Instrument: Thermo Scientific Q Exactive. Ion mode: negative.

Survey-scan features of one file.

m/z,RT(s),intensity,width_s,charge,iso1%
327.181,332,3.8e4,2,-,-
225.113,332,3.4e4,13,-,-
352.030,333,1.3e5,3,-,-
97.977,333,8.5e4,2,-,-
516.950,333,8.1e4,3,-,-
461.275,333,7.4e4,3,-,-
301.000,333,4.8e4,2,-,-
459.260,333,3.8e4,3,-,-
412.957,333,2.5e5,9,-,-
534.922,333,1.8e5,8,-,-
392.880,333,1.2e5,10,-,-
235.974,333,5.9e4,41,-,-
632.881,333,5.7e4,3,-,-
159.103,333,5.0e4,35,-,-
785.787,333,4.7e4,2,-,-
534.904,333,3.4e4,4,-,-
299.002,334,2.1e5,10,-,-
97.977,334,1.8e5,3,-,-
588.834,334,1.5e5,7,-,-
239.997,334,1.4e5,11,-,-
490.857,334,9.6e4,4,-,-
436.906,334,7.9e4,5,-,-
157.180,334,7.7e4,8,-,-
494.956,334,7.4e4,7,-,-
604.865,334,7.2e4,7,-,-
608.911,334,6.1e4,7,-,-
980.739,334,4.9e4,3,-,-
843.831,334,4.6e4,5,-,-
339.972,334,4.3e4,7,-,-
746.832,334,3.2e4,5,-,-
630.902,335,2.6e5,7,1,19
352.735,335,1.6e5,6,-,-
688.809,335,1.5e5,5,-,-
328.900,335,9.9e4,5,-,-
940.804,335,8.5e4,2,-,-
172.985,335,8.1e4,9,-,-
670.836,335,6.1e4,4,-,-
426.877,335,3.5e4,5,-,-
134.944,335,2.2e5,8,-,-
352.731,335,2.0e5,5,-,-
130.061,335,1.7e5,20,-,-
258.964,335,1.1e5,6,-,-
844.827,335,1.0e5,4,-,-
114.980,335,7.2e4,14,-,-
145.969,335,7.2e4,5,-,-
451.226,335,6.7e4,4,-,-
338.975,335,4.8e4,6,-,-
134.945,335,4.7e4,6,-,-
452.902,336,2.6e5,6,1,10
353.156,336,2.0e5,5,-,-
552.894,336,2.0e5,5,-,-
338.929,336,1.8e5,6,-,-
158.970,336,1.5e5,10,-,-
240.952,336,9.7e4,6,-,-
354.925,336,9.7e4,7,-,-
786.786,336,9.4e4,6,-,-
650.872,336,9.2e4,4,-,-
490.914,336,7.9e4,11,-,-
451.230,336,6.8e4,5,-,-
355.919,336,6.0e4,5,-,-
690.807,336,5.1e4,5,-,-
450.619,336,4.1e4,3,-,-
338.969,336,3.7e5,9,-,-
454.918,336,3.3e5,5,-,-
550.879,336,3.1e5,5,-,-
686.811,336,2.9e5,6,1,28
648.855,336,2.1e5,7,1,10
784.788,336,1.9e5,6,-,-
842.829,336,1.6e5,5,-,-
510.934,336,1.4e5,6,-,-
552.876,336,1.2e5,4,-,-
728.878,336,1.2e5,6,-,-
158.970,336,1.2e5,9,-,-
632.900,336,1.2e5,5,-,-
219.006,336,1.2e5,7,-,-
882.763,336,1.1e5,6,-,-
590.832,336,9.0e4,3,-,-
124.052,336,8.2e4,49,-,-
450.614,336,7.5e4,4,-,-
884.763,336,6.7e4,5,-,-
453.897,336,6.2e4,2,-,-
256.947,336,5.4e4,4,-,-
356.922,336,5.4e4,3,-,-
942.803,336,5.3e4,4,-,-
330.898,336,5.0e4,3,-,-
394.878,336,4.7e4,5,-,-
826.855,336,4.6e4,5,-,-
533.928,337,9.4e4,7,-,-
356.947,337,8.2e4,5,-,-
139.976,337,6.1e4,4,-,-
212.957,337,5.5e4,6,-,-
730.877,337,4.9e4,5,-,-
187.001,337,4.6e4,6,-,-
396.979,337,1.2e5,8,-,-
157.200,337,7.3e4,6,-,-
294.960,338,1.1e5,9,-,-
153.092,338,4.5e4,2,-,-
228.064,338,3.6e4,3,-,-
314.980,338,2.9e5,14,-,-
157.019,338,1.3e5,3,-,-
516.951,338,8.0e4,6,-,-
253.217,338,3.9e4,5,-,-
520.351,338,3.7e4,5,-,-
614.928,339,3.6e4,2,-,-
139.040,339,3.3e4,4,-,-
418.974,340,1.8e5,5,-,-
392.937,340,1.1e5,11,-,-
294.903,340,8.5e4,11,-,-
461.276,340,7.7e4,4,-,-
415.234,340,5.8e4,5,-,-
403.264,340,5.4e4,8,-,-
211.134,340,3.5e4,7,-,-
147.068,340,3.3e5,5,1,9
363.203,340,2.0e5,5,1,16
180.957,340,1.8e5,4,-,-
361.187,340,8.6e4,5,-,-
495.281,340,7.5e4,6,-,-
277.129,340,5.8e4,7,-,-
186.017,340,5.3e4,5,-,-
405.213,340,5.2e4,5,-,-
221.155,340,4.9e4,4,-,-
417.213,340,4.9e4,5,-,-
195.102,340,4.7e4,5,-,-
435.260,340,4.7e4,3,-,-
435.223,340,4.4e4,3,-,-
451.255,340,4.1e4,4,-,-
146.025,340,4.0e4,10,-,-
361.223,340,3.9e4,5,-,-
417.249,340,3.8e4,4,-,-
489.270,340,3.5e4,5,-,-
459.327,341,2.7e5,6,1,45
185.082,341,1.8e5,9,-,-
305.161,341,1.4e5,5,-,-
317.160,341,1.2e5,5,-,-
421.244,341,1.1e5,5,-,-
391.198,341,1.1e5,4,-,-
352.213,341,9.3e4,4,-,-
419.229,341,9.1e4,5,-,-
205.989,341,9.0e4,5,-,-
333.156,341,8.9e4,5,-,-
346.260,341,8.2e4,6,-,-
96.970,341,7.7e4,8,-,-
93.035,341,7.2e4,8,-,-
403.234,341,7.1e4,6,-,-
182.955,341,7.0e4,5,-,-
377.218,341,7.0e4,5,-,-
357.192,341,6.7e4,4,-,-
321.192,341,6.6e4,3,-,-
187.097,341,6.3e4,7,-,-
319.176,341,6.0e4,4,-,-
273.134,341,6.0e4,5,-,-
401.218,341,5.3e4,8,-,-
235.974,341,5.3e4,9,-,-
335.171,341,5.2e4,5,-,-
393.213,341,5.0e4,3,-,-
261.134,341,4.8e4,4,-,-
213.077,341,4.6e4,6,-,-
231.087,341,4.5e4,8,-,-
411.982,341,4.5e4,3,-,-
314.005,341,4.4e4,4,-,-
389.218,341,4.3e4,4,-,-
453.234,341,4.2e4,4,-,-
507.281,341,4.2e4,3,-,-
303.145,341,4.1e4,5,-,-
303.181,341,4.0e4,6,-,-
387.202,341,4.0e4,5,-,-
287.150,341,4.0e4,6,-,-
379.234,341,3.7e4,3,-,-
317.197,341,3.7e4,4,-,-
359.207,341,3.5e4,5,-,-
180.041,341,3.5e4,6,-,-
459.260,341,3.4e4,2,-,-
173.118,341,3.3e4,7,-,-
143.035,341,3.2e4,7,-,-
331.140,341,3.2e4,3,-,-
159.965,341,3.0e5,13,-,-
97.066,341,2.0e5,4,-,-
99.045,341,1.8e5,5,-,-
168.067,341,1.5e5,4,-,-
379.197,341,1.4e5,4,-,-
259.119,341,1.3e5,9,-,-
241.108,341,1.1e5,4,-,-
375.202,341,1.1e5,4,-,-
215.051,341,1.1e5,8,-,-
437.239,341,1.0e5,5,-,-
111.045,341,1.0e5,6,-,-
150.056,341,8.9e4,6,-,-
95.050,341,8.8e4,5,-,-
293.176,341,8.7e4,10,-,-
137.061,341,8.7e4,5,-,-
95.025,341,8.2e4,8,-,-
177.077,341,8.0e4,6,-,-
299.150,341,7.9e4,5,-,-
433.244,341,7.8e4,5,-,-
477.270,341,7.7e4,4,-,-
217.108,341,7.4e4,5,-,-
331.176,341,7.0e4,4,-,-
373.187,341,7.0e4,5,-,-
347.171,341,6.9e4,3,-,-
144.046,341,6.7e4,7,-,-
97.029,341,6.6e4,8,-,-
243.124,341,6.4e4,9,-,-
177.092,341,6.4e4,5,-,-
139.076,341,6.1e4,7,-,-
243.010,341,5.6e4,9,-,-
449.239,341,5.6e4,4,-,-
493.265,341,5.4e4,3,-,-
235.182,341,5.4e4,5,-,-
153.092,341,5.2e4,5,-,-
108.046,341,4.9e4,8,-,-
345.192,341,4.9e4,5,-,-
124.040,341,4.8e4,7,-,-
233.103,341,4.8e4,6,-,-
184.098,341,4.8e4,7,-,-
291.145,341,4.7e4,6,-,-
479.286,341,4.7e4,6,-,-
136.052,341,4.5e4,6,-,-
106.041,341,4.5e4,8,-,-
333.192,341,4.4e4,3,-,-
130.051,341,4.4e4,9,-,-
491.286,341,4.4e4,3,-,-
535.312,341,4.3e4,5,-,-
71.014,341,4.3e4,8,-,-
431.229,341,4.3e4,3,-,-
159.102,341,4.2e4,7,-,-
245.103,341,4.1e4,7,-,-
327.181,341,4.1e4,6,-,-
219.087,341,3.9e4,8,-,-
463.255,341,3.8e4,5,-,-
218.026,341,3.8e4,5,-,-
87.020,341,3.8e4,5,-,-
283.155,341,3.7e4,8,-,-
345.155,341,3.7e4,3,-,-
149.061,341,3.7e4,4,-,-
166.051,341,3.5e4,6,-,-
511.276,341,3.5e4,4,-,-
121.066,341,3.4e4,5,-,-
151.077,341,3.4e4,3,-,-
139.051,341,3.3e4,5,-,-
140.072,341,3.3e4,6,-,-
164.035,341,3.3e4,6,-,-
165.067,341,3.2e4,6,-,-
108.013,342,3.3e5,7,-,-
135.045,342,1.6e5,10,-,-
105.955,342,1.5e5,10,-,-
150.002,342,1.5e5,26,-,-
88.040,342,1.5e5,9,-,-
127.040,342,1.1e5,9,-,-
313.104,342,7.7e4,3,-,-
116.035,342,7.5e4,10,-,-
301.166,342,7.0e4,4,-,-
321.155,342,6.4e4,5,-,-
151.051,342,5.8e4,8,-,-
161.082,342,5.6e4,6,-,-
203.092,342,5.4e4,6,-,-
253.086,342,5.3e4,10,-,-
90.019,342,5.2e4,5,-,-
204.968,342,5.0e4,6,-,-
165.041,342,5.0e4,6,-,-
225.113,342,4.2e4,3,-,-
127.077,342,4.0e4,9,-,-
169.051,342,3.7e4,5,-,-
168.030,342,3.7e4,5,-,-
118.010,342,3.5e4,2,-,-
175.061,342,3.4e4,3,-,-
271.119,342,3.3e4,3,-,-
185.093,342,3.3e4,5,-,-
138.020,343,2.0e5,8,-,-
99.047,343,5.5e4,23,-,-
122.061,343,4.7e4,7,-,-
152.035,343,3.8e4,8,-,-
242.176,343,3.7e4,7,-,-
223.028,343,3.6e4,8,-,-
137.072,343,3.3e4,6,-,-
148.907,343,1.2e5,3,-,-
224.165,343,1.0e5,9,-,-
179.918,343,8.0e4,5,-,-
181.917,343,4.6e4,5,-,-
474.883,343,4.2e4,2,-,-
281.108,344,2.2e5,3,-,-
109.041,344,1.1e5,8,-,-
123.057,344,1.1e5,8,-,-
157.123,344,9.1e4,10,-,-
112.041,344,7.9e4,9,-,-
236.971,344,7.3e4,9,-,-
269.212,344,5.4e4,7,-,-
158.911,344,4.6e4,2,-,-
251.097,344,3.9e4,2,-,-
121.072,344,3.6e4,7,-,-
127.897,344,3.6e5,3,-,-
146.908,344,3.2e5,3,-,-
114.936,344,2.8e5,7,-,-
134.866,344,2.5e5,2,-,-
171.958,344,2.3e5,3,-,-
180.923,344,2.2e5,2,-,-
136.863,344,2.1e5,2,-,-
219.002,344,1.7e5,4,-,-
186.104,344,1.7e5,8,-,-
174.992,344,1.5e5,9,-,-
126.056,344,1.5e5,7,-,-
145.050,344,1.3e5,6,-,-
173.956,344,1.0e5,3,-,-
165.038,344,8.7e4,3,-,-
314.946,344,8.1e4,7,-,-
159.066,344,7.8e4,9,-,-
82.041,344,7.7e4,8,-,-
215.837,344,5.5e4,2,-,-
96.960,344,5.0e4,10,-,-
166.014,344,4.0e4,5,-,-
181.135,344,3.9e4,6,-,-
195.077,344,3.7e4,6,-,-
164.042,344,3.6e4,2,-,-
303.233,344,3.6e4,5,-,-
376.906,344,3.5e4,6,-,-
162.940,345,2.9e5,2,-,-
251.071,345,2.4e5,6,-,-
74.024,345,2.4e5,6,-,-
104.021,345,2.1e5,4,-,-
130.061,345,1.7e5,10,-,-
116.935,345,1.2e5,6,-,-
116.929,345,1.1e5,5,-,-
195.051,345,8.2e4,4,-,-
172.958,345,7.7e4,5,-,-
72.009,345,7.6e4,5,-,-
220.996,345,6.1e4,7,-,-
215.092,345,5.8e4,7,-,-
245.043,345,5.7e4,8,-,-
102.056,345,4.5e4,5,-,-
281.249,345,3.7e4,6,-,-
158.082,345,3.6e4,7,-,-
131.035,345,3.5e4,6,-,-
201.113,345,3.5e4,3,-,-
311.169,345,2.1e5,7,-,-
325.184,345,1.3e5,8,-,-
333.156,345,1.1e5,2,-,-
305.160,345,1.0e5,2,-,-
375.202,345,9.7e4,2,-,-
419.228,345,8.9e4,3,-,-
297.153,345,8.6e4,7,-,-
361.187,345,8.4e4,2,-,-
299.150,345,7.1e4,2,-,-
128.045,345,7.0e4,8,-,-
376.963,345,6.4e4,2,-,-
166.994,345,5.9e4,9,-,-
110.036,345,4.0e4,8,-,-
90.028,345,3.5e4,5,-,-
418.974,346,3.0e5,2,-,-
360.989,346,2.6e5,2,-,-
94.981,346,2.4e5,9,-,-
265.075,346,2.2e5,2,-,-
278.986,346,1.7e5,2,-,-
363.202,346,1.5e5,2,-,-
120.017,346,8.2e4,2,-,-
92.034,346,7.4e4,7,-,-
156.001,346,7.2e4,8,-,-
391.197,346,6.7e4,3,-,-
201.057,347,1.7e5,3,-,-
813.015,347,3.2e5,2,-,-
210.000,347,2.7e5,7,-,-
447.035,347,1.9e5,4,-,-
140.856,347,1.8e5,7,-,-
82.003,347,1.6e5,4,-,-
155.032,347,1.5e5,3,-,-
727.520,348,3.5e5,3,-,-
895.018,348,2.5e5,4,-,-
904.009,348,2.3e5,4,-,-
198.975,348,2.2e5,6,-,-
197.043,348,1.8e5,3,-,-
97.026,348,8.6e4,8,-,-
136.991,348,7.5e4,6,-,-
82.003,349,1.6e5,6,-,-
292.011,349,8.8e4,6,-,-
304.945,349,6.6e4,10,-,-
619.020,349,2.7e5,5,-,-
633.541,349,2.4e5,6,-,-
714.424,349,2.0e5,4,-,-
113.993,349,1.0e5,6,-,-
769.022,349,8.7e4,4,-,-
635.014,349,7.7e4,6,-,-
444.985,350,2.8e5,6,-,-
740.003,350,2.1e5,5,-,-
171.027,350,1.8e5,7,-,-
551.443,350,3.5e5,12,-,-
850.525,350,3.1e5,2,-,-
701.023,350,2.8e5,5,-,-
632.523,350,2.8e5,9,-,-
82.003,350,2.8e5,5,-,-
469.360,350,2.3e5,10,-,-
140.985,350,2.0e5,6,-,-
577.549,350,8.5e4,12,-,-
686.520,351,2.9e5,3,-,-
891.526,351,2.4e5,3,2,66
364.979,351,1.9e5,5,-,-
715.646,351,1.3e5,7,-,-
141.055,351,9.4e4,14,-,-
85.595,351,8.5e4,9,-,-
141.081,351,8.1e4,6,-,-
932.526,352,2.4e5,4,-,-
140.986,352,2.0e5,11,-,-
551.454,352,1.3e5,7,-,-
